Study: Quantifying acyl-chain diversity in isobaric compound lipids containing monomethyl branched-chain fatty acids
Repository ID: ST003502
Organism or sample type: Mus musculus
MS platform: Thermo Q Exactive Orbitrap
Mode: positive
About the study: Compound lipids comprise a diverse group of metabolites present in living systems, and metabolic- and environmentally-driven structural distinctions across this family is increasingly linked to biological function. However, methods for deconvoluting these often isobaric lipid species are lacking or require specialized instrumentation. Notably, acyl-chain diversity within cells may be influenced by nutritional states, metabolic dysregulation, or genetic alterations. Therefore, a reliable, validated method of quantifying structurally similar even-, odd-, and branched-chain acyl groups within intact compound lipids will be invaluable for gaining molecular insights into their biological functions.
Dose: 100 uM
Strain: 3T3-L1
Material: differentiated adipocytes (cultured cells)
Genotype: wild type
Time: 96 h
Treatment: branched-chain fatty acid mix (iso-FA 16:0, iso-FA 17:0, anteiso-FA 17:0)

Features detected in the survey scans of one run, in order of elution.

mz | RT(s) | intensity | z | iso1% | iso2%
299.2575 | 1273 | 3.0e5 | 1 | 17 | -
572.5239 | 1273 | 2.7e5 | 1 | 41 | -
339.2887 | 1273 | 2.6e5 | 1 | 24 | -
537.4872 | 1273 | 2.4e5 | - | - | -
708.6128 | 1274 | 1.6e6 | 1 | 43 | -
598.5398 | 1274 | 1.4e6 | 1 | 37 | 10
694.5973 | 1274 | 1.4e6 | 1 | 50 | -
673.4795 | 1274 | 1.1e6 | 1 | 39 | 14
722.6284 | 1274 | 1.1e6 | 1 | 49 | 14
381.2991 | 1274 | 8.8e5 | 1 | 25 | -
624.5554 | 1274 | 8.5e5 | 1 | 35 | -
629.5109 | 1274 | 6.9e5 | 1 | 44 | -
780.5895 | 1274 | 5.2e5 | - | - | -
679.5655 | 1274 | 4.6e5 | - | - | -
313.2731 | 1274 | 3.6e5 | 1 | 26 | -
325.2731 | 1274 | 3.2e5 | 1 | 24 | -
564.5058 | 1274 | 2.2e5 | - | - | -
736.6439 | 1275 | 8.8e5 | 1 | 46 | 8
768.5887 | 1275 | 6.3e5 | - | - | -
547.4713 | 1275 | 3.4e5 | - | - | -
776.5555 | 1276 | 5.4e5 | 1 | 49 | -
798.5383 | 1276 | 2.5e5 | 1 | 54 | -
790.5677 | 1276 | 2.3e5 | 1 | 49 | -
769.5935 | 1277 | 5.4e5 | - | - | -
712.6075 | 1277 | 4.5e5 | 1 | 45 | 12
773.6527 | 1277 | 4.0e5 | 1 | 29 | -
748.6194 | 1277 | 3.7e5 | 1 | 38 | 17
743.5787 | 1278 | 9.7e5 | - | - | -
740.6314 | 1278 | 3.6e5 | 1 | 22 | -
467.3720 | 1278 | 2.4e5 | 1 | 24 | -
600.5192 | 1279 | 1.0e6 | 1 | 39 | 12
655.5690 | 1279 | 9.6e5 | 1 | 25 | 7
696.6120 | 1279 | 4.6e5 | 1 | 40 | 13
647.4641 | 1279 | 4.4e5 | 1 | 44 | 13
710.6266 | 1279 | 3.6e5 | - | - | -
683.6002 | 1279 | 3.3e5 | - | - | -
766.6548 | 1280 | 4.9e5 | 1 | 54 | -
355.2833 | 1280 | 2.2e5 | - | - | -
764.6387 | 1281 | 7.8e5 | 1 | 54 | -
798.5997 | 1281 | 5.6e5 | 1 | 41 | 12
744.5821 | 1281 | 5.3e5 | 1 | 30 | -
818.6477 | 1281 | 3.4e5 | 1 | 62 | -
1265.8453 | 1281 | 2.1e5 | 1 | 70 | 36
774.6344 | 1281 | 2.1e5 | 1 | 58 | -
678.5658 | 1282 | 7.8e5 | - | - | -
465.3572 | 1282 | 3.8e5 | 1 | 28 | -
994.7157 | 1282 | 3.4e5 | 1 | 43 | -
770.5996 | 1282 | 3.1e5 | 1 | 45 | -
972.7337 | 1282 | 3.0e5 | 1 | 63 | 22
794.6855 | 1282 | 2.4e5 | 1 | 56 | -
624.6401 | 1282 | 1.5e6 | 1 | 42 | 11
282.2784 | 1282 | 8.6e5 | 1 | 20 | -
310.3097 | 1282 | 7.7e5 | 1 | 23 | -
1152.1072 | 1282 | 7.7e5 | 1 | 74 | 34
609.6034 | 1282 | 6.8e5 | - | - | -
603.5216 | 1282 | 3.4e5 | 1 | 45 | -
820.7377 | 1282 | 3.2e5 | 1 | 45 | -
848.7694 | 1282 | 3.1e5 | - | - | -
822.7524 | 1282 | 3.1e5 | - | - | -
623.6188 | 1282 | 3.0e5 | - | - | -
850.7838 | 1282 | 2.6e5 | - | - | -
281.2944 | 1282 | 2.4e5 | - | - | -
799.6680 | 1284 | 6.3e5 | 1 | 51 | -
752.5564 | 1285 | 3.0e5 | 1 | 54 | -
730.5736 | 1286 | 7.9e5 | 1 | 58 | -
816.6468 | 1286 | 3.8e5 | 1 | 59 | -
756.5888 | 1288 | 2.8e5 | - | - | -
790.6297 | 1289 | 2.5e5 | 1 | 49 | 85
903.6534 | 1290 | 2.6e5 | 1 | 50 | -
893.6242 | 1290 | 2.4e5 | 1 | 63 | 48
395.3147 | 1291 | 2.1e5 | 1 | 28 | -
906.2589 | 1293 | 6.4e5 | 1 | 90 | 82
662.5711 | 1294 | 1.5e6 | 1 | 45 | 11
313.2731 | 1294 | 1.4e6 | 1 | 18 | -
638.5713 | 1294 | 1.3e6 | 1 | 43 | 23
577.5185 | 1294 | 1.1e6 | 1 | 40 | 9
339.2888 | 1294 | 1.0e6 | 1 | 26 | -
643.5265 | 1294 | 1.0e6 | 1 | 42 | 9
586.5398 | 1294 | 9.1e5 | - | - | -
551.5030 | 1294 | 8.7e5 | 1 | 40 | -
782.6050 | 1294 | 5.9e5 | 1 | 73 | -
757.5942 | 1294 | 5.6e5 | 1 | 55 | 16
687.4954 | 1294 | 4.7e5 | 1 | 35 | 14
633.4852 | 1294 | 3.8e5 | 1 | 43 | -
780.6710 | 1294 | 2.9e5 | 1 | 54 | -
603.5346 | 1294 | 2.7e5 | 1 | 52 | -
595.5293 | 1294 | 2.6e5 | 1 | 39 | -
607.4694 | 1294 | 2.3e5 | 1 | 35 | -
808.6212 | 1294 | 2.2e5 | - | - | -
667.5269 | 1295 | 1.1e6 | 1 | 43 | 12
752.6389 | 1295 | 7.9e5 | 1 | 52 | 28
381.2991 | 1295 | 3.8e5 | 1 | 21 | -
732.5842 | 1295 | 2.3e5 | 1 | 41 | -
726.6232 | 1296 | 5.3e5 | 1 | 42 | 17
341.3045 | 1296 | 2.7e5 | 1 | 25 | -
809.6509 | 1297 | 1.1e6 | 1 | 55 | -
768.6340 | 1297 | 2.7e5 | 1 | 55 | -
810.6822 | 1300 | 1.3e6 | 1 | 53 | 18
792.6708 | 1300 | 7.4e5 | 1 | 54 | -
693.5828 | 1300 | 2.9e5 | - | - | -
820.7380 | 1301 | 1.8e6 | 1 | 55 | -
822.7535 | 1301 | 1.7e6 | 1 | 59 | -
848.7690 | 1301 | 1.5e6 | 1 | 65 | -
850.7838 | 1301 | 1.0e6 | 1 | 61 | -
596.5972 | 1301 | 8.6e5 | 1 | 49 | 10
661.4799 | 1301 | 6.9e5 | 1 | 39 | 14
846.7541 | 1301 | 6.6e5 | - | - | -
367.2836 | 1301 | 5.5e5 | 1 | 23 | -
876.7999 | 1301 | 5.4e5 | - | - | -
827.7007 | 1301 | 4.4e5 | 1 | 52 | -
619.4903 | 1301 | 4.4e5 | 1 | 50 | -
549.4876 | 1301 | 4.0e5 | 1 | 38 | -
874.7849 | 1301 | 3.6e5 | - | - | -
369.2994 | 1301 | 3.1e5 | 1 | 20 | -
531.4403 | 1301 | 8.7e5 | 1 | 37 | -
415.2720 | 1302 | 4.7e5 | 1 | 12 | -
835.6661 | 1305 | 8.2e5 | 1 | 53 | 20
579.5818 | 1305 | 7.6e5 | 1 | 39 | 11
680.7016 | 1305 | 4.9e5 | 1 | 46 | 10
576.5711 | 1305 | 4.0e5 | 1 | 50 | -
594.5811 | 1305 | 2.8e5 | 1 | 38 | -
784.6652 | 1306 | 1.2e6 | 1 | 57 | 15
631.5266 | 1306 | 9.5e5 | 1 | 39 | -
766.6545 | 1306 | 9.4e5 | - | - | -
628.6023 | 1306 | 9.2e5 | 1 | 50 | -
605.5110 | 1306 | 8.6e5 | 1 | 38 | 10
626.5713 | 1306 | 7.1e5 | 1 | 45 | -
692.5816 | 1306 | 4.1e5 | - | - | -
565.5186 | 1306 | 3.4e5 | 1 | 38 | -
600.5552 | 1306 | 3.2e5 | 1 | 61 | 20
591.5344 | 1306 | 2.9e5 | 1 | 59 | -
327.2888 | 1306 | 2.9e5 | - | - | -
646.6128 | 1307 | 9.1e5 | 1 | 44 | 12
981.2786 | 1310 | 5.5e5 | 1 | 92 | 52
980.2775 | 1310 | 5.3e5 | - | - | -
640.6231 | 1310 | 4.1e5 | 1 | 40 | 12
808.7014 | 1310 | 2.9e5 | 1 | 59 | -
704.5814 | 1312 | 2.2e5 | 1 | 58 | -
620.5970 | 1313 | 4.0e5 | 1 | 52 | 17
810.6801 | 1313 | 3.2e5 | 1 | 57 | -
832.6636 | 1313 | 5.4e5 | 1 | 55 | 22
602.5865 | 1313 | 4.9e5 | 1 | 44 | 10
792.6710 | 1313 | 2.9e5 | - | - | -
642.5813 | 1313 | 2.4e5 | 1 | 46 | -
736.6441 | 1315 | 1.0e6 | 1 | 63 | -
701.5112 | 1315 | 6.9e5 | 1 | 38 | 17
706.5972 | 1315 | 6.2e5 | 1 | 72 | -
764.6755 | 1315 | 6.2e5 | 1 | 52 | 8
675.4952 | 1316 | 1.8e6 | 1 | 40 | 14
740.6384 | 1316 | 1.2e6 | 1 | 52 | 16
745.5937 | 1316 | 7.0e5 | 1 | 48 | 13
409.3306 | 1316 | 3.6e5 | 1 | 26 | -
717.4801 | 1316 | 2.6e5 | 1 | 37 | 34
575.5019 | 1316 | 2.3e5 | - | - | -
381.2992 | 1317 | 1.5e6 | 1 | 22 | -
801.6845 | 1317 | 1.1e6 | 1 | 49 | 16
633.5058 | 1317 | 1.1e6 | 1 | 36 | 11
383.3150 | 1317 | 1.0e6 | 1 | 26 | -
549.4871 | 1317 | 9.6e5 | 1 | 45 | -
467.3719 | 1317 | 4.3e5 | 1 | 30 | -
1049.7990 | 1317 | 3.5e5 | 1 | 81 | 28
823.6661 | 1317 | 3.4e5 | 1 | 38 | 25
1296.0546 | 1317 | 2.4e5 | 1 | 102 | 36
768.6679 | 1318 | 3.2e5 | 1 | 52 | -
771.6096 | 1319 | 4.0e5 | 1 | 59 | -
767.6575 | 1321 | 4.9e5 | - | - | -
616.6030 | 1321 | 3.0e5 | 1 | 42 | -
794.6864 | 1321 | 2.4e5 | - | - | -
784.6205 | 1321 | 3.3e5 | - | - | -
780.5871 | 1321 | 3.1e5 | 1 | 49 | -
355.2834 | 1321 | 2.6e5 | 1 | 22 | -
634.6122 | 1321 | 2.6e5 | 1 | 42 | -
758.6049 | 1322 | 7.6e5 | 1 | 63 | -
669.5437 | 1324 | 3.2e5 | 1 | 45 | -
822.7163 | 1324 | 2.6e5 | 1 | 61 | -
785.6245 | 1324 | 2.4e5 | 1 | 72 | -
666.6866 | 1325 | 1.8e6 | 1 | 47 | 11
638.6557 | 1325 | 1.5e6 | 1 | 46 | 9
820.6635 | 1325 | 8.5e5 | 1 | 54 | 32
652.6714 | 1325 | 7.4e5 | 1 | 48 | 12
798.6806 | 1325 | 5.1e5 | 1 | 63 | 16
780.6703 | 1325 | 4.9e5 | 1 | 54 | -
664.5869 | 1325 | 4.2e5 | 1 | 44 | -
974.7495 | 1325 | 2.7e5 | 1 | 75 | 34
637.6348 | 1325 | 2.7e5 | - | - | -
996.7313 | 1325 | 2.4e5 | 1 | 75 | -
631.5536 | 1325 | 2.1e5 | 1 | 41 | -
310.3098 | 1326 | 6.8e5 | 1 | 23 | -
1055.2973 | 1326 | 5.4e5 | 1 | 99 | 60
1208.1706 | 1326 | 2.6e5 | 1 | 91 | 45
754.6544 | 1327 | 5.8e5 | 1 | 49 | 17
1054.2969 | 1327 | 4.8e5 | - | - | -
760.6144 | 1328 | 2.3e5 | 1 | 40 | -
865.6887 | 1328 | 2.2e5 | 1 | 49 | -
860.7332 | 1328 | 2.9e5 | 1 | 80 | -
722.6289 | 1329 | 1.1e6 | 1 | 48 | -
547.4716 | 1329 | 6.8e5 | 1 | 45 | -
720.6127 | 1329 | 5.0e5 | 1 | 60 | -
715.5276 | 1329 | 2.6e5 | 1 | 44 | 19
699.5526 | 1330 | 1.4e6 | 1 | 48 | 14
841.6880 | 1330 | 6.5e5 | 1 | 58 | -
689.5109 | 1331 | 7.9e5 | 1 | 41 | -
397.3303 | 1331 | 3.3e5 | 1 | 27 | -
815.6692 | 1331 | 3.2e5 | 1 | 49 | -
395.3146 | 1332 | 3.6e5 | 1 | 26 | -
772.6204 | 1332 | 2.3e5 | 1 | 63 | -
634.6132 | 1333 | 2.5e5 | 1 | 50 | -
616.6030 | 1334 | 2.5e5 | 1 | 38 | -
579.5341 | 1334 | 6.3e5 | 1 | 35 | 9
619.5266 | 1335 | 9.7e5 | 1 | 41 | 10
645.5424 | 1335 | 3.6e5 | 1 | 37 | 12
671.5960 | 1335 | 5.7e5 | 1 | 26 | -
640.5869 | 1335 | 3.3e5 | 1 | 40 | -
341.3044 | 1335 | 2.1e5 | 1 | 24 | -
663.4952 | 1336 | 2.8e5 | 1 | 43 | -
383.3150 | 1336 | 2.4e5 | 1 | 23 | -
647.5215 | 1337 | 1.2e6 | 1 | 43 | -
837.6814 | 1337 | 1.0e6 | 1 | 55 | -
614.5710 | 1337 | 2.8e5 | - | - | -
834.7176 | 1338 | 3.8e5 | 1 | 58 | -
648.6284 | 1339 | 1.7e6 | 1 | 41 | 11
630.6179 | 1339 | 1.7e6 | 1 | 45 | -
737.6477 | 1339 | 6.4e5 | - | - | -
839.6746 | 1339 | 2.5e5 | 1 | 68 | -
713.5682 | 1340 | 1.7e6 | 1 | 51 | 15
836.7325 | 1340 | 6.4e5 | 1 | 53 | -
547.4716 | 1340 | 5.4e5 | - | - | -
729.5428 | 1340 | 3.1e5 | - | - | -
369.2993 | 1340 | 3.9e5 | 1 | 23 | -
1128.3154 | 1342 | 4.5e5 | 1 | 107 | -
632.6298 | 1342 | 2.5e5 | 1 | 47 | -
812.6965 | 1343 | 1.8e6 | 1 | 54 | 18
794.6860 | 1343 | 9.5e5 | 1 | 56 | 22
810.7170 | 1345 | 4.8e5 | 1 | 54 | -
736.6440 | 1345 | 1.4e6 | - | - | -
604.6021 | 1345 | 1.1e6 | 1 | 42 | 12
622.6127 | 1345 | 9.8e5 | 1 | 44 | 9
739.5841 | 1345 | 8.5e5 | 1 | 41 | 12
822.7529 | 1345 | 5.9e5 | 1 | 58 | -
820.7382 | 1345 | 5.5e5 | - | - | -
850.7840 | 1345 | 4.5e5 | - | - | -
762.6602 | 1345 | 4.5e5 | 1 | 49 | -
644.5951 | 1345 | 4.2e5 | 1 | 64 | -
815.6695 | 1345 | 3.6e5 | 1 | 64 | 15
850.7477 | 1345 | 3.0e5 | 1 | 70 | -
535.4718 | 1345 | 2.9e5 | 1 | 42 | -
853.6892 | 1345 | 2.4e5 | - | - | -
829.6862 | 1346 | 4.5e5 | 1 | 65 | -
603.5477 | 1346 | 4.1e5 | 1 | 41 | 12
855.7038 | 1346 | 3.8e5 | 1 | 54 | -
411.3462 | 1346 | 3.6e5 | 1 | 30 | -
654.5665 | 1346 | 2.9e5 | - | - | -
848.7328 | 1346 | 2.8e5 | 1 | 58 | -
561.4874 | 1346 | 2.4e5 | 1 | 33 | -
776.6760 | 1346 | 2.2e5 | 1 | 44 | -
703.5266 | 1347 | 9.4e5 | 1 | 48 | -
825.7359 | 1347 | 2.1e5 | - | - | -
727.5631 | 1348 | 4.4e5 | 1 | 51 | 13
822.7527 | 1349 | 6.8e5 | - | - | -
820.7378 | 1349 | 5.9e5 | - | - | -
744.5915 | 1349 | 3.5e5 | 1 | 52 | -
818.7225 | 1349 | 2.9e5 | - | - | -
794.7196 | 1349 | 2.3e5 | - | - | -
749.5471 | 1349 | 2.1e5 | - | - | -
648.6287 | 1353 | 8.4e5 | 1 | 50 | 16
630.6177 | 1353 | 1.0e6 | 1 | 44 | 10
624.6280 | 1353 | 4.4e5 | 1 | 50 | 14
409.3306 | 1355 | 5.8e5 | 1 | 28 | -
577.5185 | 1355 | 3.7e5 | 1 | 45 | -
1202.3345 | 1356 | 4.8e5 | 1 | 103 | 107
712.6429 | 1356 | 1.3e6 | 1 | 45 | 11
383.3150 | 1356 | 1.2e6 | 1 | 24 | 4
726.6588 | 1356 | 1.1e6 | 1 | 54 | 11
740.6746 | 1356 | 8.5e5 | 1 | 46 | 11
677.5113 | 1356 | 5.4e5 | 1 | 42 | 16
727.5841 | 1357 | 1.2e6 | 1 | 44 | 14
750.6595 | 1357 | 8.6e5 | - | - | -
699.6299 | 1357 | 6.0e5 | 1 | 28 | -
551.5033 | 1357 | 4.8e5 | 1 | 38 | -
743.5585 | 1357 | 2.2e5 | 1 | 53 | 20
824.7323 | 1358 | 4.0e5 | - | - | -
822.7545 | 1358 | 2.3e5 | - | - | -
848.7705 | 1358 | 2.2e5 | - | - | -
703.5742 | 1359 | 2.7e5 | - | - | -
718.5458 | 1360 | 2.1e5 | - | - | -
760.6443 | 1360 | 2.4e5 | - | - | -
862.7489 | 1362 | 7.1e5 | 1 | 62 | -
864.7641 | 1362 | 6.8e5 | 1 | 70 | -
869.7194 | 1362 | 6.5e5 | 1 | 57 | -
890.7807 | 1362 | 2.8e5 | 1 | 70 | -
843.7039 | 1363 | 1.1e6 | 1 | 56 | 18
838.7484 | 1363 | 1.0e6 | 1 | 58 | -
549.4876 | 1363 | 1.0e6 | 1 | 43 | -
867.7059 | 1363 | 5.9e5 | 1 | 58 | -
892.7952 | 1363 | 3.1e5 | - | - | -
866.7079 | 1364 | 4.0e5 | - | - | -
776.6762 | 1364 | 3.2e5 | 1 | 64 | -
547.4717 | 1365 | 6.3e5 | - | - | -
753.6001 | 1365 | 5.3e5 | 1 | 59 | 17
621.6286 | 1365 | 3.8e5 | 1 | 40 | -
618.6180 | 1366 | 5.0e5 | 1 | 50 | 11
636.6287 | 1366 | 4.2e5 | 1 | 51 | -
717.5423 | 1366 | 3.9e5 | - | - | -
658.6108 | 1366 | 3.0e5 | 1 | 36 | -
722.7488 | 1366 | 2.7e5 | 1 | 52 | -
708.7332 | 1366 | 2.1e5 | 1 | 33 | -
676.5561 | 1368 | 5.8e5 | 1 | 30 | -
236.0833 | 1368 | 4.8e5 | - | - | -
1276.3535 | 1368 | 3.8e5 | - | - | -
691.5272 | 1368 | 2.7e5 | 1 | 47 | 21
1277.3541 | 1369 | 4.9e5 | 1 | 105 | 75
397.3302 | 1369 | 3.1e5 | 1 | 27 | -
786.6604 | 1369 | 2.3e5 | - | - | -
675.5527 | 1369 | 1.3e6 | - | - | -
640.5861 | 1372 | 2.1e5 | 1 | 59 | -
607.5652 | 1373 | 8.8e5 | 1 | 39 | 9
757.5733 | 1373 | 5.7e5 | 1 | 44 | 17
866.7075 | 1373 | 5.1e5 | - | - | -
822.7524 | 1373 | 4.3e5 | - | - | -
563.5028 | 1373 | 3.9e5 | 1 | 37 | -
848.7691 | 1373 | 3.2e5 | - | - | -
465.3931 | 1373 | 2.5e5 | 1 | 33 | -
812.7326 | 1373 | 2.2e5 | 1 | 50 | -
647.5576 | 1374 | 9.7e5 | 1 | 46 | 11
852.7638 | 1374 | 4.9e5 | - | - | -
880.7944 | 1374 | 2.8e5 | 1 | 62 | -
642.6021 | 1375 | 3.9e5 | 1 | 50 | -
341.3044 | 1375 | 2.5e5 | - | - | -
840.6912 | 1375 | 2.2e5 | - | - | -
783.5911 | 1376 | 3.3e5 | 1 | 58 | 22
682.5973 | 1376 | 3.3e5 | - | - | -
767.6151 | 1376 | 1.8e6 | 1 | 53 | 18
774.6600 | 1376 | 2.9e5 | 1 | 55 | -
883.7352 | 1376 | 2.4e5 | 1 | 51 | -
791.6942 | 1377 | 5.4e5 | - | - | -
858.7221 | 1377 | 3.2e5 | - | - | -
812.6748 | 1377 | 2.6e5 | 1 | 55 | -
731.5582 | 1378 | 5.7e5 | 1 | 52 | 21
437.3613 | 1378 | 2.7e5 | 1 | 32 | -
853.7668 | 1378 | 3.0e5 | - | - | -
876.7637 | 1378 | 2.5e5 | - | - | -
878.7806 | 1379 | 2.7e5 | - | - | -
826.7474 | 1380 | 2.2e5 | 1 | 61 | -
831.7019 | 1380 | 2.4e5 | 1 | 45 | -
805.7098 | 1380 | 2.3e5 | - | - | -
790.6910 | 1381 | 1.1e6 | - | - | -
857.7191 | 1381 | 5.0e5 | - | - | -
1351.3729 | 1381 | 3.7e5 | 1 | 109 | 75
1350.3720 | 1381 | 2.7e5 | - | - | -
881.7213 | 1381 | 2.2e5 | 1 | 55 | -
819.7262 | 1382 | 2.5e5 | - | - | -
788.6753 | 1385 | 1.7e6 | 1 | 57 | -
672.6262 | 1385 | 7.8e5 | 1 | 45 | 12
713.6447 | 1386 | 6.9e5 | 1 | 29 | -
793.6313 | 1386 | 4.6e5 | 1 | 50 | 14
741.6787 | 1386 | 3.4e5 | - | - | -
391.3102 | 1386 | 3.4e5 | - | - | -
800.6762 | 1386 | 2.2e5 | 1 | 49 | -
689.5682 | 1386 | 1.4e6 | 1 | 45 | 10
754.6898 | 1386 | 8.0e5 | 1 | 45 | 12
411.3460 | 1386 | 4.9e5 | 1 | 24 | -
727.6597 | 1386 | 4.8e5 | - | - | -
732.6152 | 1386 | 4.3e5 | 1 | 45 | -
769.7099 | 1386 | 2.7e5 | 1 | 35 | -
705.5424 | 1386 | 2.3e5 | 1 | 60 | -
838.6923 | 1388 | 2.2e5 | 1 | 78 | -
721.5772 | 1389 | 1.3e6 | 1 | 53 | 11
772.6841 | 1389 | 5.4e5 | 1 | 57 | 13
744.6543 | 1389 | 4.7e5 | 1 | 51 | 12
758.6701 | 1389 | 2.2e5 | 1 | 56 | -
864.7070 | 1390 | 4.1e5 | 1 | 71 | -
493.4075 | 1393 | 1.6e6 | - | - | -
804.7074 | 1393 | 1.4e6 | 1 | 60 | -
832.7393 | 1393 | 6.8e5 | 1 | 63 | -
846.7562 | 1393 | 6.0e5 | 1 | 67 | -
860.7703 | 1393 | 4.9e5 | - | - | -
797.6061 | 1393 | 4.5e5 | 1 | 47 | 24
819.7262 | 1393 | 3.6e5 | - | - | -
854.7068 | 1393 | 3.5e5 | - | - | -
587.5030 | 1393 | 9.3e5 | 1 | 42 | 10
745.5736 | 1393 | 4.2e5 | 1 | 52 | 19
1425.3922 | 1393 | 3.2e5 | 1 | 104 | 88
1424.3914 | 1393 | 2.2e5 | - | - | -
771.5895 | 1394 | 4.5e5 | 1 | 57 | 18
826.6918 | 1394 | 2.3e5 | 1 | 55 | -
892.7961 | 1395 | 2.7e5 | 1 | 77 | -
894.8100 | 1395 | 2.2e5 | 1 | 56 | -
871.7348 | 1396 | 6.3e5 | 1 | 56 | 23
866.7799 | 1396 | 5.9e5 | 1 | 67 | -
864.7647 | 1396 | 4.8e5 | - | - | -
577.5189 | 1396 | 4.2e5 | 1 | 48 | -
575.5028 | 1396 | 4.1e5 | 1 | 42 | -
890.7804 | 1396 | 3.0e5 | 1 | 72 | -
897.7522 | 1396 | 2.2e5 | 1 | 54 | -
840.7640 | 1397 | 3.9e5 | 1 | 57 | 20
703.5841 | 1398 | 6.6e5 | 1 | 53 | 13
845.7174 | 1398 | 4.6e5 | 1 | 45 | 18
895.7387 | 1398 | 3.5e5 | - | - | -
551.5033 | 1399 | 4.4e5 | 1 | 41 | -
802.6912 | 1401 | 1.6e6 | 1 | 55 | -
